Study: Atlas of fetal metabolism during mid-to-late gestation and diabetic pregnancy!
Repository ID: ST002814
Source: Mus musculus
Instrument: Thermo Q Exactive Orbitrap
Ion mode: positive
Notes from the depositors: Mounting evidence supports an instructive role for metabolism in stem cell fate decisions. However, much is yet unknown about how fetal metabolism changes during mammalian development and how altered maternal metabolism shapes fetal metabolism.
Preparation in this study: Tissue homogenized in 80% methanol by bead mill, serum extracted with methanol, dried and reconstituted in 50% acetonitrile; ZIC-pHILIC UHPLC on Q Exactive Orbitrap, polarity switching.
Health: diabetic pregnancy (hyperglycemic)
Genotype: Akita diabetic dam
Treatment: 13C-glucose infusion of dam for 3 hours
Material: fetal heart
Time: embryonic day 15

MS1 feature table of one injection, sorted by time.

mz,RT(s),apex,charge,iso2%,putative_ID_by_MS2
608.0892,525,1.1e6,1,8,
231.0978,525,5.7e5,1,-,
353.0623,531,7.0e5,-,-,
400.1453,535,5.4e5,1,4,
309.1657,535,2.2e5,1,7,
142.0266,538,7.4e6,1,1,
353.1142,538,5.4e5,1,4,
283.0456,541,1.9e6,1,2,C4H17N2O8P2+
424.0648,541,8.7e5,1,3,
164.0085,541,4.8e5,1,-,
234.0773,541,4.2e5,1,-,
276.1556,541,4.1e5,1,-,C11H22N3O5+
305.0275,541,3.7e5,1,-,
565.0841,541,2.8e5,-,-,
446.0470,541,1.9e5,-,-,
250.0510,541,1.7e5,-,-,
104.1075,544,3.3e6,-,-,C5H14NO [M]+
203.0528,548,7.1e5,1,-,
104.0714,548,6.5e5,-,-,
105.1108,554,9.9e5,1,-,
198.0974,554,2.8e5,1,-,
104.1191,554,2.0e5,-,-,
389.1319,558,2.3e5,1,-,
104.0957,558,1.8e5,-,-,
447.0678,561,4.7e5,1,-,
283.0191,564,2.2e5,-,-,
243.0266,564,2.0e5,1,-,
261.0372,568,4.4e5,1,-,
273.0371,568,3.7e5,1,7,
310.1133,568,3.5e5,1,15,
313.0295,568,1.8e5,1,8,
337.1718,571,5.6e5,1,6,
309.1657,571,2.0e5,1,-,
584.0893,578,4.4e5,1,11,Uridine diphosphate glucose; C15H24N2O17P2 [M+NH4]+
405.0096,578,1.7e5,1,-,
291.1300,578,1.7e5,1,-,
175.1444,581,4.1e5,1,-,
508.0035,584,2.3e6,1,4,
529.9875,584,2.6e5,1,-,
570.9993,584,1.9e5,1,14,
212.0913,591,2.1e5,-,-,
278.0637,594,1.0e6,1,5,
261.0371,594,6.3e5,1,4,
225.0160,594,3.5e5,1,4,C6H10O7P+
243.0266,594,2.8e5,1,5,
203.1506,597,1.2e6,1,-,
283.0190,597,4.5e5,1,5,
305.0979,601,4.3e5,1,-,
243.0742,601,2.8e5,1,-,
156.0770,604,5.4e5,-,-,C6H9N3O2 [M+H]+
291.0823,611,2.0e5,1,-,
309.1657,622,2.8e5,1,3,
613.1597,625,1.1e7,1,10,
307.0834,625,2.4e6,2,-,
635.1419,625,1.1e6,1,10,
171.1130,625,1.1e6,-,-,C8H15N2O2+
118.0867,625,5.5e5,-,-,
308.0818,625,1.7e5,2,-,
711.1271,635,4.0e5,1,16,
189.1600,638,1.2e6,1,1,C9H21N2O2+
142.9388,642,1.7e5,-,-,
369.2498,645,5.8e5,1,3,C18H33N4O4+
185.1288,645,2.0e5,2,-,
357.2497,652,2.2e6,1,2,
179.1287,652,9.3e5,2,-,
157.1702,652,4.4e5,1,-,C9H21N2+
191.1392,655,3.0e5,1,-,
133.0974,662,2.0e6,1,2,
116.0710,662,5.0e5,1,-,C5H9NO2 [M+H]+
115.0870,662,1.7e5,1,-,
161.1286,683,1.2e6,1,-,N-Methyllysine; C7H16N2O2 [M+H]+
251.1603,701,2.6e5,1,5,C10H23N2O5+
246.1815,715,8.1e5,1,-,C11H24N3O3+
325.1607,715,2.6e5,1,-,
147.1129,726,1.6e7,1,-,
169.0949,726,1.2e6,-,-,
148.1163,726,1.1e6,1,-,
358.2008,726,9.6e5,1,4,
130.0866,726,8.4e5,1,-,C6H12NO2+
234.0772,726,4.3e5,1,6,
191.0769,726,3.5e5,1,-,
293.2184,726,3.5e5,1,-,
175.1190,749,1.6e7,1,-,Arginine; C6H14N4O2 [M+H]+
322.0770,749,8.5e5,1,2,C11H16NO10+
344.0588,749,3.2e5,1,-,C11H15NNaO10+
197.1011,756,2.5e5,1,-,C6H14N4NaO2+
176.1166,756,2.3e5,1,-,
139.0180,766,1.8e5,-,-,
189.1348,776,1.5e6,1,-,Homoarginine; C7H16N4O2 [M+H]+
257.9328,840,2.7e5,-,-,
337.8989,851,1.7e5,-,-,
158.1653,889,3.5e5,1,-,C8H20N3+
168.9461,907,2.1e5,-,-,
202.9218,934,2.0e5,-,-,
171.1493,944,3.0e5,-,-,
526.8835,955,2.5e5,1,5,
632.8477,955,2.2e5,1,-,
716.8298,955,2.1e5,1,-,
548.8654,955,1.9e5,1,-,
296.9182,958,7.5e5,1,2,
274.9103,958,6.8e5,1,2,
318.9001,958,5.4e5,1,-,
380.9004,958,3.3e5,1,3,
340.8820,958,2.8e5,1,-,
358.9185,958,2.5e5,1,-,
402.8825,958,2.0e5,1,-,
128.9537,962,7.2e6,1,1,
168.9461,962,3.3e6,1,1,
234.9179,962,1.3e6,1,1,
106.9720,962,4.7e5,-,-,
274.9361,962,4.0e5,1,-,
212.9359,962,2.1e5,-,-,
184.9201,968,1.4e6,-,-,
78.9563,968,7.5e5,-,-,
250.8918,968,5.4e5,-,-,
312.8920,968,2.9e5,-,-,
290.8842,968,2.4e5,-,-,
334.8739,968,1.9e5,-,-,
144.9275,972,5.2e6,1,7,
328.8659,972,2.0e5,-,-,
78.9564,975,1.0e6,-,-,
200.8940,975,9.6e5,1,15,
266.8656,975,4.0e5,-,-,
122.9458,975,2.4e5,-,-,
160.9014,979,4.4e6,1,14,
216.8679,979,5.0e5,-,-,
282.8395,979,3.4e5,-,-,
344.8398,979,1.7e5,-,-,
176.8754,982,2.3e6,1,22,
94.9302,982,1.6e6,-,-,
250.0510,982,7.8e5,1,7,
138.9195,982,3.7e5,-,-,
260.8576,982,2.6e5,-,-,
96.9282,982,2.5e5,-,-,
298.8134,982,2.1e5,-,-,
79.0219,1003,5.3e5,-,-,
79.0219,1138,5.4e5,-,-,
79.0219,1148,5.1e5,-,-,
79.0220,1191,5.5e5,-,-,
79.0219,1257,5.7e5,-,-,
79.0219,1281,5.9e5,-,-,
79.0219,1344,6.1e5,-,-,
139.0180,1358,2.1e5,-,-,
276.1959,1374,1.1e6,1,1,C17H26NO2+
290.2689,1374,2.6e5,1,-,C16H36NO3+
278.2114,1374,1.9e5,1,-,
279.1591,1374,1.7e5,1,-,
237.1962,1378,1.7e5,1,-,
249.1962,1381,1.8e5,1,-,C15H25N2O+
202.1802,1387,4.6e5,1,-,4-Hydroxy-1-(2-hydroxyethyl)-2;2;6;6-tetramethylpiperidine; C11H23NO2 [M+H]+
274.2738,1387,2.4e5,1,-,
246.2427,1391,2.3e5,1,-,C14H32NO2+
